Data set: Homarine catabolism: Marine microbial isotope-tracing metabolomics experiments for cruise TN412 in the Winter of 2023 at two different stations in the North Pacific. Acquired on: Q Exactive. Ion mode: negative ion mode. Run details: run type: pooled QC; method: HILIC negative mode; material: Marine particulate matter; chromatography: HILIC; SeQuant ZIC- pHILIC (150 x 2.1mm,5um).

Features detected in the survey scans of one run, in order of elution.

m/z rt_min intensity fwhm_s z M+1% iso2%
176.094 0.21 6.6e4 6 - - -
103.029 0.21 6.5e4 5 - - -
124.059 0.21 4.7e4 37 - - -
141.066 0.21 4.4e4 7 - - -
187.081 0.21 4.3e4 7 - - -
347.886 0.22 2.4e5 31 - - -
145.983 0.22 2.0e5 29 - - -
612.797 0.22 1.4e5 38 - - -
546.825 0.22 9.5e4 13 - - -
375.869 0.22 6.6e4 17 - - -
718.762 0.22 6.6e4 18 - - -
312.012 0.22 5.9e4 41 - - -
230.936 0.22 5.7e4 11 - - -
119.048 0.22 5.4e4 8 - - -
223.074 0.22 5.0e4 9 - - -
139.975 0.22 4.5e4 8 - - -
185.046 0.24 4.7e4 11 - - -
103.029 0.25 4.9e4 12 - - -
80.011 0.27 4.4e5 36 - - -
367.882 0.27 2.2e5 19 - - -
61.027 0.27 6.7e4 15 - - -
154.087 0.28 5.3e4 17 - - -
295.907 0.28 5.0e4 13 - - -
272.019 0.28 4.6e4 29 - - -
124.001 0.28 4.5e4 20 - - -
61.017 0.33 1.1e5 8 - - -
579.811 0.33 5.2e4 10 - - -
824.726 0.33 4.7e4 14 - - -
215.105 0.33 4.3e4 24 - - -
214.109 0.39 6.1e4 12 - - -
240.089 0.39 5.9e4 12 - - -
112.051 0.39 5.8e4 27 - - -
154.061 0.39 4.7e4 17 - - -
123.030 0.39 4.7e4 18 - - -
126.066 0.39 4.5e4 13 - - -
61.001 0.41 4.0e5 50 - - -
212.131 0.41 4.4e4 8 - - -
114.019 0.42 1.2e5 33 - - -
117.020 0.42 7.8e4 11 - - -
257.116 0.42 5.7e4 41 - - -
148.070 0.42 4.8e4 38 - - -
126.030 0.42 4.6e4 6 - - -
226.085 0.42 4.4e4 8 - - -
173.057 0.42 4.3e4 7 - - -
214.082 0.44 1.4e5 30 - - -
187.098 0.44 5.3e4 12 - - -
178.073 0.45 5.8e4 61 - - -
107.037 0.47 1.4e5 57 - - -
180.077 0.47 6.5e4 41 - - -
239.140 0.47 5.3e4 69 - - -
175.098 0.47 5.2e4 21 - - -
181.051 0.47 4.4e4 7 - - -
213.089 0.48 2.0e5 20 - - -
156.056 0.48 1.5e5 9 - - -
206.047 0.48 8.0e4 83 - - -
197.083 0.48 6.0e4 32 - - -
172.051 0.48 5.5e4 24 - - -
160.087 0.48 4.7e4 6 - - -
214.080 0.50 1.2e5 58 - - -
100.003 0.50 4.2e4 13 - - -
252.100 0.53 7.1e4 19 - - -
152.082 0.53 5.0e4 21 - - -
164.057 0.53 4.6e4 8 - - -
132.019 0.53 4.4e4 10 - - -
146.965 0.56 1.1e5 22 - - -
61.027 0.57 6.7e4 27 - - -
89.023 0.59 6.6e4 9 - - -
170.072 0.59 5.5e4 20 - - -
824.726 0.59 5.3e4 22 - - -
182.047 0.59 5.1e4 20 - - -
103.029 0.59 4.8e4 7 - - -
158.055 0.60 5.2e4 22 - - -
120.043 0.60 4.8e4 22 - - -
718.762 0.62 6.0e4 13 - - -
220.084 0.62 4.6e4 8 - - -
141.066 0.62 4.5e4 26 - - -
217.084 0.62 4.3e4 26 - - -
215.010 0.63 5.8e4 20 - - -
559.814 0.63 4.5e4 7 - - -
117.019 0.67 8.1e4 5 - - -
68.024 0.67 4.9e4 6 - - -
151.070 0.68 5.1e4 41 - - -
272.019 0.68 5.1e4 19 - - -
82.048 0.68 4.5e4 48 - - -
231.100 0.70 5.3e4 35 - - -
226.085 0.70 4.8e4 10 - - -
61.017 0.71 3.1e5 6 - - -
171.138 0.71 5.2e4 34 - - -
61.017 0.74 2.7e5 6 - - -
117.928 0.74 1.5e5 47 - - -
85.028 0.74 1.5e5 157 - - -
212.132 0.74 4.9e4 14 - - -
226.110 0.74 4.4e4 15 - - -
135.067 0.76 3.0e5 83 - - -
123.067 0.76 1.8e5 8 - - -
189.089 0.76 8.3e4 25 - - -
229.084 0.76 7.7e4 29 - - -
66.017 0.76 7.2e4 11 - - -
152.082 0.76 6.1e4 38 - - -
226.073 0.76 4.4e4 19 - - -
84.950 0.77 5.5e4 14 - - -
283.265 0.79 4.0e5 397 - - -
146.024 0.80 4.5e4 21 - - -
134.035 0.83 5.0e5 92 1 9 -
134.071 0.83 3.2e5 26 - - -
172.070 0.83 8.1e4 12 - - -
242.105 0.83 7.2e4 52 - - -
252.100 0.83 5.9e4 36 - - -
188.083 0.83 5.6e4 29 - - -
73.016 0.83 5.3e4 23 - - -
64.018 0.83 4.5e4 17 - - -
175.098 0.83 4.4e4 17 - - -
139.062 0.83 4.3e4 7 - - -
165.041 0.83 4.3e4 26 - - -
61.004 0.85 5.9e4 24 - - -
78.918 0.85 5.3e4 27 - - -
149.071 0.85 4.5e4 49 - - -
119.043 0.88 5.2e4 27 - - -
110.035 0.90 5.0e5 76 1 7 -
124.051 0.90 4.6e5 41 - - -
61.002 0.90 1.9e5 8 - - -
187.081 0.90 4.6e4 65 - - -
109.051 0.91 1.2e5 12 - - -
99.055 0.91 5.2e4 34 - - -
199.170 0.91 4.6e4 32 - - -
76.987 0.93 2.3e5 12 - - -
61.036 0.93 8.5e4 23 - - -
61.027 0.94 4.8e4 5 - - -
154.061 0.96 6.9e4 10 - - -
107.060 0.96 5.5e4 52 - - -
473.283 0.96 5.3e4 70 - - -
158.055 0.96 5.3e4 19 - - -
129.091 0.96 4.5e4 30 - - -
61.017 0.97 1.7e5 10 - - -
210.078 0.97 1.4e5 15 - - -
116.034 0.97 5.2e4 18 - - -
251.105 0.97 4.9e4 17 - - -
61.017 1.10 1.1e5 9 - - -
269.116 1.11 4.5e4 21 - - -
255.100 1.13 6.6e4 58 - - -
93.028 1.13 6.4e4 29 - - -
119.048 1.13 6.1e4 68 - - -
187.098 1.13 5.2e4 48 - - -
99.925 1.13 4.3e4 13 - - -
117.020 1.14 1.0e5 11 - - -
64.018 1.14 5.0e4 7 - - -
99.019 1.16 2.0e5 66 - - -
108.032 1.16 4.9e4 71 - - -
158.055 1.16 4.8e4 8 - - -
61.001 1.17 2.6e5 5 - - -
73.016 1.17 6.3e4 27 - - -
266.116 1.17 4.3e4 10 - - -
214.081 1.19 1.4e5 19 - - -
61.027 1.19 6.0e4 34 - - -
172.051 1.20 4.4e4 21 - - -
107.037 1.22 1.6e5 65 - - -
227.105 1.22 1.0e5 14 - - -
237.089 1.22 9.4e4 13 - - -
223.074 1.22 7.9e4 46 - - -
76.003 1.23 6.4e4 27 - - -
180.077 1.23 4.7e4 18 - - -
119.043 1.23 4.4e4 19 - - -
68.024 1.23 4.3e4 16 - - -
160.062 1.25 1.8e5 16 - - -
243.100 1.25 1.1e5 5 - - -
141.066 1.25 6.2e4 38 - - -
108.044 1.25 6.2e4 11 - - -
66.017 1.25 5.8e4 31 - - -
179.093 1.25 5.1e4 46 - - -
153.066 1.25 4.8e4 12 - - -
215.105 1.25 4.7e4 22 - - -
168.077 1.25 4.6e4 6 - - -
97.003 1.25 4.5e4 14 - - -
112.051 1.26 7.2e4 6 - - -
200.057 1.26 6.0e4 11 - - -
215.094 1.26 5.7e4 25 - - -
123.030 1.26 5.5e4 13 - - -
124.059 1.26 4.9e4 6 - - -
93.019 1.26 4.7e4 20 - - -
192.089 1.28 5.6e4 22 - - -
429.073 1.28 5.5e4 7 - - -
164.057 1.28 5.4e4 24 - - -
214.109 1.28 5.0e4 36 - - -
132.019 1.28 4.8e4 60 - - -
101.035 1.28 4.5e4 11 - - -
149.054 1.30 5.3e4 53 - - -
257.116 1.31 5.2e4 19 - - -
158.035 1.33 7.6e4 23 - - -
365.061 1.34 1.1e5 10 - - -
312.012 1.34 6.0e4 47 - - -
182.047 1.36 4.7e4 11 - - -
80.916 1.36 4.5e4 37 - - -
351.045 1.37 2.2e5 10 - - -
315.064 1.37 1.0e5 8 - - -
170.072 1.37 5.4e4 12 - - -
64.018 1.37 5.0e4 6 - - -
301.048 1.39 1.8e5 7 - - -
117.020 1.39 8.7e4 7 - - -
215.068 1.39 4.5e4 26 - - -
146.024 1.42 5.0e4 15 - - -
114.935 1.42 5.0e4 12 - - -
272.019 1.42 4.5e4 8 - - -
287.033 1.43 9.5e4 7 - - -
239.129 1.43 6.0e4 6 - - -
115.039 1.43 5.1e4 12 - - -
61.001 1.45 4.0e5 7 - - -
387.170 1.45 1.1e5 7 - - -
473.283 1.45 5.2e4 12 - - -
238.128 1.45 4.9e4 15 - - -
377.983 1.45 4.4e4 13 - - -
237.035 1.46 1.6e5 7 - - -
309.171 1.46 1.1e5 12 - - -
353.011 1.46 4.8e4 7 - - -
293.176 1.48 3.8e5 11 1 27 -
212.132 1.48 5.5e4 92 - - -
61.027 1.49 6.6e4 15 - - -
99.055 1.49 5.2e4 29 - - -
227.202 1.49 4.5e4 22 - - -
134.059 1.51 1.1e5 32 - - -
242.105 1.51 7.9e4 31 - - -
149.071 1.51 5.2e4 49 - - -
61.017 1.54 2.8e5 11 - - -
199.170 1.56 2.3e5 12 - - -
61.017 1.56 2.0e5 14 - - -
169.051 1.56 9.9e4 14 - - -
211.912 1.56 5.7e4 6 - - -
108.044 1.56 5.7e4 27 - - -
129.045 1.56 5.2e4 43 - - -
257.116 1.56 4.9e4 20 - - -
203.013 1.56 4.7e4 5 - - -
401.088 1.57 8.2e4 9 - - -
329.128 1.57 6.7e4 7 - - -
162.982 1.59 2.6e5 6 - - -
118.992 1.59 1.9e5 6 - - -
185.154 1.59 8.1e4 8 - - -
197.083 1.60 7.3e4 8 - - -
176.094 1.60 6.3e4 78 - - -
188.082 1.60 4.3e4 9 - - -
171.138 1.62 4.3e5 9 - - -
183.067 1.62 1.4e5 39 - - -
229.084 1.62 7.4e4 12 - - -
61.027 1.62 5.8e4 12 - - -
151.070 1.62 5.4e4 45 - - -
128.034 1.62 4.4e4 9 - - -
146.024 1.62 4.3e4 15 - - -
449.203 1.63 2.6e5 10 1 29 -
214.081 1.63 1.7e5 134 - - -
225.113 1.63 6.7e4 5 - - -
114.935 1.63 5.4e4 10 - - -
227.093 1.63 4.9e4 10 - - -
283.637 1.63 4.4e4 131 - - -
180.077 1.63 4.3e4 13 - - -
209.095 1.65 5.2e5 8 1 10 -
165.040 1.65 1.5e5 9 - - -
71.013 1.65 6.5e4 66 - - -
172.051 1.65 6.1e4 12 - - -
160.070 1.65 5.9e4 15 - - -
214.109 1.65 5.4e4 11 - - -
149.082 1.66 7.3e4 6 - - -
288.998 1.66 6.3e4 5 - - -
89.023 1.66 5.3e4 70 - - -
187.133 1.66 5.1e4 10 - - -
173.118 1.68 1.2e5 7 - - -
141.066 1.68 5.5e4 15 - - -
252.101 1.68 4.9e4 7 - - -
89.042 1.70 1.2e5 12 - - -
199.043 1.71 1.3e5 6 - - -
199.097 1.71 9.9e4 8 - - -
135.970 1.71 7.3e4 9 - - -
148.070 1.71 5.8e4 22 - - -
226.073 1.71 5.6e4 19 - - -
115.050 1.71 5.4e4 11 - - -
170.996 1.71 4.8e4 29 - - -
214.082 1.73 1.2e5 7 - - -
93.028 1.73 5.2e4 12 - - -
95.979 1.73 4.9e4 31 - - -
187.081 1.73 4.7e4 21 - - -
153.091 1.73 4.3e4 5 - - -
274.049 1.74 5.4e4 5 - - -
211.134 1.74 4.8e4 9 - - -
221.082 1.74 4.3e4 5 - - -
177.091 1.76 2.2e5 7 - - -
271.086 1.76 7.0e4 7 - - -
175.098 1.76 4.2e4 25 - - -
114.935 1.78 5.8e4 14 - - -
173.022 1.79 6.6e4 5 - - -
143.107 1.81 4.8e5 11 1 13 -
172.070 1.81 5.8e4 36 - - -
87.008 1.81 4.9e4 8 - - -
170.047 1.81 4.6e4 23 - - -
319.140 1.82 2.7e5 10 - - -
179.034 1.82 1.3e5 5 - - -
134.054 1.82 4.3e4 4 - - -
473.283 1.84 5.1e4 10 - - -
107.060 1.84 4.3e4 9 - - -
216.965 1.85 6.6e4 6 - - -
214.969 1.87 1.8e5 7 - - -
158.035 1.87 4.5e4 6 - - -
440.861 1.87 4.2e4 13 - - -
152.082 1.89 5.1e4 35 - - -
61.017 1.90 1.3e5 8 - - -
165.019 1.90 7.2e4 10 - - -
159.007 1.90 6.4e4 7 - - -
167.020 1.90 5.1e4 5 - - -
89.013 1.92 2.3e5 72 - - -
149.054 1.92 5.8e4 34 - - -
215.068 1.92 4.9e4 7 - - -
251.105 1.92 4.4e4 12 - - -
167.877 1.93 8.6e4 6 - - -
135.044 1.93 8.4e4 10 - - -
117.091 1.93 5.6e4 56 - - -
134.054 1.93 4.8e4 15 - - -
176.065 1.93 4.3e4 10 - - -
176.843 1.95 1.9e5 7 - - -
390.848 1.95 1.4e5 5 - - -
392.847 1.95 1.3e5 5 - - -
178.843 1.95 1.2e5 7 - - -
180.840 1.95 1.1e5 6 - - -
197.082 1.95 1.1e5 9 - - -
178.839 1.95 6.9e4 5 - - -
169.877 1.95 5.2e4 5 - - -
381.882 1.96 8.3e4 7 - - -
383.881 1.96 8.0e4 5 - - -
604.851 1.96 7.8e4 5 - - -
606.852 1.96 6.4e4 5 - - -
172.051 1.96 4.5e4 22 - - -
120.043 1.96 4.2e4 10 - - -
329.125 1.98 6.4e4 10 - - -
129.091 1.99 2.8e5 7 - - -
134.035 2.01 4.6e5 18 - - -
185.027 2.01 3.7e5 8 - - -
84.044 2.01 1.7e5 11 - - -
76.003 2.01 8.4e4 19 - - -
96.019 2.01 4.5e4 10 - - -
176.046 2.01 4.5e4 11 - - -
242.176 2.03 5.0e5 8 1 19 -
110.035 2.03 4.8e5 32 - - -
76.987 2.03 3.8e5 4 - - -
104.024 2.03 1.6e5 5 - - -
114.019 2.03 1.2e5 17 - - -
117.020 2.03 8.9e4 12 - - -
146.046 2.03 8.1e4 8 - - -
213.964 2.03 7.2e4 5 - - -
94.004 2.03 6.2e4 26 - - -
179.093 2.03 5.1e4 17 - - -
205.073 2.03 4.8e4 16 - - -
154.061 2.03 4.5e4 8 - - -
145.086 2.04 1.1e5 7 - - -
112.984 2.04 7.5e4 6 - - -
93.027 2.04 5.6e4 20 - - -
114.935 2.04 4.8e4 10 - - -
173.118 2.04 4.7e4 6 - - -
73.016 2.04 4.5e4 7 - - -
177.041 2.04 4.4e4 11 - - -
176.094 2.04 4.3e4 14 - - -
166.062 2.06 7.6e4 13 - - -
165.041 2.06 4.9e4 12 - - -
214.109 2.07 4.8e4 5 - - -
227.092 2.10 1.5e5 9 - - -
114.935 2.12 5.7e4 7 - - -
61.002 2.13 3.6e5 5 - - -
224.985 2.13 1.8e5 6 - - -
193.108 2.13 1.1e5 7 - - -
61.027 2.13 7.3e4 40 - - -
105.055 2.13 6.9e4 6 - - -
61.036 2.13 6.3e4 17 - - -
184.007 2.13 4.6e4 19 - - -
171.102 2.16 1.3e5 19 - - -
312.012 2.16 5.3e4 11 - - -
199.007 2.18 1.4e5 5 - - -
179.038 2.18 1.3e5 5 - - -
300.182 2.18 1.1e5 8 - - -
175.098 2.18 4.7e4 22 - - -
229.156 2.18 4.3e4 10 - - -
137.024 2.19 1.3e5 5 - - -
138.019 2.19 1.2e5 7 - - -
228.160 2.19 1.0e5 6 - - -
283.119 2.19 9.3e4 12 - - -
255.087 2.19 4.7e4 5 - - -
180.033 2.21 9.2e4 4 - - -
61.027 2.21 7.4e4 36 - - -
114.935 2.21 5.4e4 11 - - -
221.155 2.21 4.8e4 22 - - -
199.098 2.21 4.5e4 18 - - -
169.014 2.21 4.3e4 4 - - -
149.060 2.22 3.8e5 5 - - -
92.021 2.22 2.9e5 5 - - -
93.018 2.22 1.7e5 5 - - -
93.000 2.22 1.3e5 5 - - -
129.055 2.22 8.2e4 5 - - -
239.140 2.22 6.9e4 64 - - -
154.087 2.24 8.1e4 10 - - -
183.102 2.24 7.1e4 7 - - -
287.129 2.24 6.3e4 4 - - -
225.161 2.25 1.4e5 8 - - -
163.039 2.25 6.5e4 5 - - -
375.130 2.25 5.7e4 14 - - -
179.093 2.25 4.7e4 5 - - -
146.024 2.25 4.5e4 14 - - -
305.125 2.27 1.2e5 7 - - -
